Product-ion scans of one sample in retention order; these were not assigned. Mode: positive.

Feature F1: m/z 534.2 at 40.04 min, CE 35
387.1   100
388.1   21
405.1   17
516.1   6

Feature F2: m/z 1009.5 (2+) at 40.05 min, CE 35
820.2   39
820.7   30
821.2   13
829.3   16
885.7   46
886.2   43
886.8   13
921.4   100
921.9   70
922.2   37
955.9   13
964.8   77
965.3   84
965.8   30
991.2   24
991.7   19
1098.3   12
1098.5   11
1384.5   11
1657.7   16
1658.6   12
1658.8   13

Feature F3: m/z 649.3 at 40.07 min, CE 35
365.1   7
421.1   4
443.1   17
487.1   100
488.2   22
489.2   5
605.2   41
606.2   10
631.1   5

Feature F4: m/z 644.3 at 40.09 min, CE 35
285.1   19
332.9   5
447.1   51
464.7   32
609.0   100
626.7   36

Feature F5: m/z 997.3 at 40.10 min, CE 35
385.0   26
386.0   5
403.1   32
404.0   5
565.1   100
566.1   17

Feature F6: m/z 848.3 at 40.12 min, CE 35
256.9   13
308.8   17
315.0   21
325.0   13
355.0   25
421.1   32
433.0   13
439.0   41
450.7   20
451.0   14
455.8   22
456.5   100
469.0   52
486.1   23
486.7   42
516.8   14
618.4   76
630.9   12
648.5   16
648.8   12
649.1   23
794.8   16

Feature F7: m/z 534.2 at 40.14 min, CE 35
387.1   100
388.2   18
405.1   17
516.1   7

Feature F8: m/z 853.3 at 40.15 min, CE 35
349.0   4
481.1   5
493.1   9
494.0   4
527.1   6
527.2   5
612.1   6
656.1   23
657.0   21
671.2   5
689.1   100
690.1   41
691.2   11
805.1   29
806.3   14
835.1   17
835.3   17
836.0   5
836.3   8

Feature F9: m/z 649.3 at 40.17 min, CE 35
365.0   4
443.2   19
444.2   4
487.1   100
488.1   20
605.2   40
606.2   11
631.2   6

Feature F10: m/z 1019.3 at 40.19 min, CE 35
401.0   6
541.2   5
587.1   43
588.1   9
873.2   100
874.1   41
875.2   16
973.1   7

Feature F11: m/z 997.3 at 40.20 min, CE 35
385.1   26
403.0   28
404.0   5
565.1   100
566.1   17

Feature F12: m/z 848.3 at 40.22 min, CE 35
325.0   21
355.1   40
421.1   43
438.9   64
450.7   16
451.0   21
455.7   27
456.6   100
468.4   27
468.9   41
486.2   25
486.6   49
487.0   63
618.2   68
618.6   70
630.9   22
631.1   27
648.6   25
649.0   17
782.3   17
782.7   16
795.0   20

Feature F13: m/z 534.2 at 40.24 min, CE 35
387.1   100
388.1   23
405.0   21
516.2   8

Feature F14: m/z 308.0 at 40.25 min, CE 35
174.9   11
177.0   20
179.9   5
201.9   28
202.8   4
207.8   5
208.0   7
209.0   12
237.9   4
244.0   96
245.0   24
246.0   4
265.9   72
266.7   7
279.9   100
280.9   13

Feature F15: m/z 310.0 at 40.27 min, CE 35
174.8   5
175.0   6
177.0   32
178.1   5
180.0   5
201.9   15
203.9   26
205.0   5
208.0   4
209.0   13
210.0   6
240.0   5
244.0   40
244.9   24
245.9   69
246.9   18
266.8   15
267.8   52
268.8   6
280.9   13
281.9   100
282.9   14

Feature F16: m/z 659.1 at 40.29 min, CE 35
304.9   8
348.8   28
350.0   4
427.0   60
428.0   11
464.8   24
481.2   14
524.8   8
542.8   100
543.9   19
555.3   6
640.8   11
641.2   6

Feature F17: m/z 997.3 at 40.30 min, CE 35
385.1   31
403.1   27
404.2   5
565.0   100
566.1   15
841.8   6

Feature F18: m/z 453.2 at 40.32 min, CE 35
247.0   4
291.1   100
292.1   16

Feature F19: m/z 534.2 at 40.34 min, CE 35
285.1   5
387.2   100
388.1   21
405.0   20
516.1   8

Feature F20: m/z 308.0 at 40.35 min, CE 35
174.9   13
176.9   20
179.9   5
201.9   39
202.9   5
207.9   9
208.1   8
209.0   14
244.0   100
245.0   30
245.9   8
265.8   59
266.8   6
267.0   7
279.9   97
280.9   13
281.7   5
281.9   6

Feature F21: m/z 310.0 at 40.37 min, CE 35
174.9   6
175.9   5
176.9   22
201.8   9
202.9   5
203.9   18
208.0   6
209.0   8
210.0   5
211.0   4
244.0   29
245.0   20
246.0   58
247.0   17
267.0   9
267.8   57
268.9   6
280.9   11
281.9   100
282.8   11

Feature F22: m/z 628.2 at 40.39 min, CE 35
273.0   100
274.0   9
297.1   13
339.0   11
363.0   11
380.9   18
399.0   51
416.8   23
434.9   46
454.9   8
496.8   12
497.0   12
513.0   8
539.0   9
556.8   18
557.0   19
574.9   12
592.7   11
593.0   10
609.1   8
610.2   13
610.8   32

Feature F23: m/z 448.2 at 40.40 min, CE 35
169.9   5
205.0   6
215.1   9
233.0   17
250.9   97
251.7   5
251.9   4
268.0   6
268.8   100
287.0   34
301.0   5
302.0   6
429.0   5
430.1   7
430.3   4
430.8   8
431.1   5

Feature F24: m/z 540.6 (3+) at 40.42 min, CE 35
491.3   23
497.8   6
509.5   11
509.7   9
509.9   7
525.2   5
525.4   11
525.8   6
680.3   5
736.2   100
736.8   85
737.3   30

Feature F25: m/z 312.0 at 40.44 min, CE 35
245.9   5
269.9   4
270.9   100
271.9   10
283.9   9
288.7   8

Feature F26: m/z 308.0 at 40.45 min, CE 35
175.0   11
176.9   19
180.0   5
201.9   39
208.0   7
209.0   12
244.0   99
245.0   35
265.8   65
266.8   8
279.9   100
280.9   12

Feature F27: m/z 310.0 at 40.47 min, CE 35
175.0   5
177.0   31
178.0   5
201.9   15
202.9   4
203.9   26
204.9   6
208.0   5
209.0   13
210.0   7
211.0   6
224.9   5
244.0   38
245.0   26
245.9   73
246.9   21
266.8   9
267.0   6
267.8   69
280.9   11
281.9   100
282.9   13

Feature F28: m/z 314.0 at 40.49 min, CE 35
271.0   4
271.9   16
272.9   100
273.9   11
290.8   8

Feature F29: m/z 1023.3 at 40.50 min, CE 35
571.0   6
658.6   7
698.9   100
700.0   6
810.7   6
849.4   6
860.5   12
860.6   13
860.9   20
875.1   7
876.1   7
905.1   7
923.8   7
977.0   9
977.2   11
979.0   11
979.2   9
985.0   9
992.2   7
1003.8   9
1005.4   9
1006.5   8

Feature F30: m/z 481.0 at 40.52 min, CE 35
230.9   5
232.9   4
270.9   59
271.9   20
272.9   100
273.9   10
274.9   14
288.9   5
290.8   9
312.9   41
313.9   22
314.9   87
315.9   12
317.0   11
398.9   14
437.8   7
438.2   4
438.8   39
439.8   66
440.8   16
457.6   6

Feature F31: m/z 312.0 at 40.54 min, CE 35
270.9   100
271.9   10
288.8   9

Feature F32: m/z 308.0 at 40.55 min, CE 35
174.9   13
176.9   18
177.1   16
180.0   7
201.9   27
202.8   4
208.0   6
209.0   10
243.9   86
245.0   20
245.9   7
265.8   60
279.9   100
281.0   9
281.9   4

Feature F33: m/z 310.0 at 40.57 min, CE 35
175.0   5
177.0   29
180.0   6
201.9   18
202.9   4
203.9   29
208.0   7
209.0   7
210.0   5
211.0   6
239.9   7
244.0   36
245.0   32
245.9   96
246.9   19
264.9   4
266.9   11
267.8   75
268.8   8
281.0   12
281.9   100
282.9   16

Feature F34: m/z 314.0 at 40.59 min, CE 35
270.9   4
271.9   16
272.9   100
273.9   10
290.8   10

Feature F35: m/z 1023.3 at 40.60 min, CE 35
329.3   6
413.2   5
518.2   4
620.0   5
698.9   100
699.8   5
700.0   5
810.0   5
811.4   8
841.7   5
860.8   26
861.0   18
867.9   5
917.6   4
931.6   13
932.4   4
953.1   5
992.5   11
998.8   6
1003.2   5
1005.1   5
1006.7   7

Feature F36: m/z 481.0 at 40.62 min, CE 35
232.9   4
270.9   55
271.9   15
272.9   100
273.9   9
275.0   8
288.8   5
290.7   7
312.9   30
313.9   13
314.9   70
316.0   8
316.9   6
398.9   13
401.0   4
438.0   6
438.9   27
439.9   36
440.8   13

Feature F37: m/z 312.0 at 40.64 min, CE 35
270.9   100
271.9   12
283.9   5
288.7   10

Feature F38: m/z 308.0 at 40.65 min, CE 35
174.9   11
176.9   15
179.9   5
201.9   29
208.0   7
208.9   12
243.9   81
245.0   26
265.8   58
266.8   7
279.9   100
280.9   12

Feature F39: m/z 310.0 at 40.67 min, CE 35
174.9   6
176.9   30
201.9   10
203.8   21
207.9   6
209.0   9
243.9   25
244.9   21
246.0   65
246.8   10
247.0   13
265.8   4
266.9   8
267.8   61
268.8   7
280.9   14
281.9   100
282.9   10

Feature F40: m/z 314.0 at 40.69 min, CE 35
271.9   15
272.9   100
273.9   8
290.8   9

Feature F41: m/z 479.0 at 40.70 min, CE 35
270.9   100
271.9   10
272.9   43
288.8   7
290.7   4
312.9   71
313.8   7
314.9   31
397.0   9
398.8   8
399.0   7
436.9   17
437.9   54
438.9   21
455.3   5

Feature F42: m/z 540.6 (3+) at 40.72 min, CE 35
491.1   12
491.5   13
509.1   4
509.4   9
509.7   9
521.0   6
525.4   5
525.7   8
679.9   4
736.4   100
736.7   88
737.3   25

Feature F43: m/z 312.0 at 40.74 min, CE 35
245.9   5
269.8   5
270.9   100
271.9   13
283.9   7
288.8   10

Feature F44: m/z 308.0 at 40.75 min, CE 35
174.8   11
177.0   14
201.9   32
207.9   8
209.0   15
244.0   82
245.0   29
265.9   60
266.7   4
266.9   5
279.9   100
280.9   10

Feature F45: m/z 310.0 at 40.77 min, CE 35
174.9   5
176.9   31
201.9   15
203.9   21
207.9   9
209.0   8
210.0   5
211.1   5
217.9   5
244.0   36
245.0   28
246.0   70
246.9   21
266.9   14
267.9   68
268.8   8
280.0   5
280.9   16
281.9   100
282.9   11

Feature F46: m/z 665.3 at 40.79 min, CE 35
615.1   13
647.0   100
648.0   11

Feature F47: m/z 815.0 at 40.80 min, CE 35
241.9   10
343.9   15
345.8   18
437.9   100
438.9   20
439.8   92
440.8   12
441.0   10
441.9   28
457.5   10
463.1   35
464.0   10
527.1   10
531.9   11
533.9   12
617.1   15
619.0   11
659.1   71
660.1   21
795.1   87
796.1   41
797.1   13

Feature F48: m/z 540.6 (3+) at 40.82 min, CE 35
491.1   16
491.4   16
497.8   8
509.5   11
509.8   7
525.6   8
679.7   5
680.4   4
736.4   100
736.7   83
737.3   27

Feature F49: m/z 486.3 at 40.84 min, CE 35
144.8   5
162.9   22
292.8   6
302.8   6
320.7   70
321.6   8
321.9   5
338.8   100
339.7   12
355.1   7
441.1   4
443.8   23
444.8   5
467.1   5
468.1   6
468.5   10
468.9   8
469.2   4

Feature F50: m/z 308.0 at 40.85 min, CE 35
174.8   9
175.0   10
176.9   15
180.0   8
201.9   37
208.0   9
209.0   14
237.9   4
244.0   97
245.0   25
246.0   5
265.9   71
266.8   6
267.0   5
279.9   100
280.9   10
281.2   4

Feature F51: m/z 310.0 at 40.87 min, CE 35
174.9   6
176.9   27
201.9   15
202.9   5
203.9   23
207.9   8
209.0   9
210.1   5
211.0   5
239.9   5
244.0   38
245.0   21
246.0   77
246.9   21
266.9   11
267.8   74
268.8   6
281.0   12
281.9   100
283.0   14

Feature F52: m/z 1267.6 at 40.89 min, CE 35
423.2   29
441.1   20
581.2   27
599.1   42
605.0   11
616.6   20
617.0   23
736.3   9
778.8   7
779.1   10
796.7   11
796.9   10
797.1   9
810.3   25
811.8   8
1054.9   14
1120.7   48
1121.1   100
1239.8   9
1240.3   12
1247.1   8
1251.3   14

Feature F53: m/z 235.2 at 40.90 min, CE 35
85.9   100
86.9   5

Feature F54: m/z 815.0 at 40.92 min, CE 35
242.0   12
343.8   23
344.0   22
345.9   13
438.0   90
438.9   12
439.9   100
440.9   10
441.9   22
457.4   7
463.0   11
532.0   12
533.9   14
616.9   7
617.1   7
659.1   16
790.2   9
795.1   24
795.3   21
796.2   13
796.8   7
798.1   7

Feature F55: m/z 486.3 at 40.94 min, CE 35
144.9   6
158.9   6
162.8   18
292.8   10
302.6   7
302.8   9
320.0   6
320.8   85
321.7   7
338.1   5
338.8   100
339.9   10
443.9   15
444.8   8
468.1   8
468.5   17

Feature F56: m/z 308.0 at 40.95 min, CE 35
174.9   14
176.9   17
180.1   4
201.9   28
207.9   12
209.0   12
222.7   4
237.9   5
244.0   100
245.0   30
246.0   5
265.9   65
266.8   10
280.0   96
280.9   17
287.3   4

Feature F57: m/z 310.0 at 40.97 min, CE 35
177.0   20
201.8   9
202.9   4
203.9   18
208.0   6
209.0   8
210.0   5
224.9   4
243.9   27
245.0   20
245.9   52
247.0   15
266.9   5
267.8   47
268.9   5
281.0   9
282.0   100
282.9   9

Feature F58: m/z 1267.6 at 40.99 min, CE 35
405.3   9
423.3   38
441.2   29
581.2   39
599.1   61
602.8   6
605.0   9
605.2   8
616.6   17
617.0   29
617.4   8
634.8   12
778.4   9
778.8   12
797.1   6
1111.9   7
1120.3   19
1121.0   100
1177.0   8
1207.5   9
1221.2   6
1223.9   9

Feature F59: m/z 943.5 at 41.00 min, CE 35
423.2   43
441.2   58
581.2   22
599.1   83
605.1   36
616.9   76
617.3   36
634.6   26
634.8   21
762.7   23
783.6   26
796.8   100
797.1   85
911.7   24
911.9   22
916.1   34
919.7   32
924.9   24
925.1   28
925.6   27
925.8   24
927.3   35

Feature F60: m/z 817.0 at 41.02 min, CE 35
241.9   8
243.9   4
343.7   7
344.0   9
345.9   17
347.9   7
437.9   40
439.0   9
439.9   100
440.9   13
441.8   39
442.8   6
443.8   4
455.6   4
457.6   8
531.9   8
533.8   12
535.8   5
536.0   7
619.1   5
786.4   4
799.0   5

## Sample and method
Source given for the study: Lotus japonicus
Acquired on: LTQ-FT (Thermo Fisher Scientific)
Sample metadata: organism: Lotus japonicus; tissue: leaf; ecotype: B-129
Project: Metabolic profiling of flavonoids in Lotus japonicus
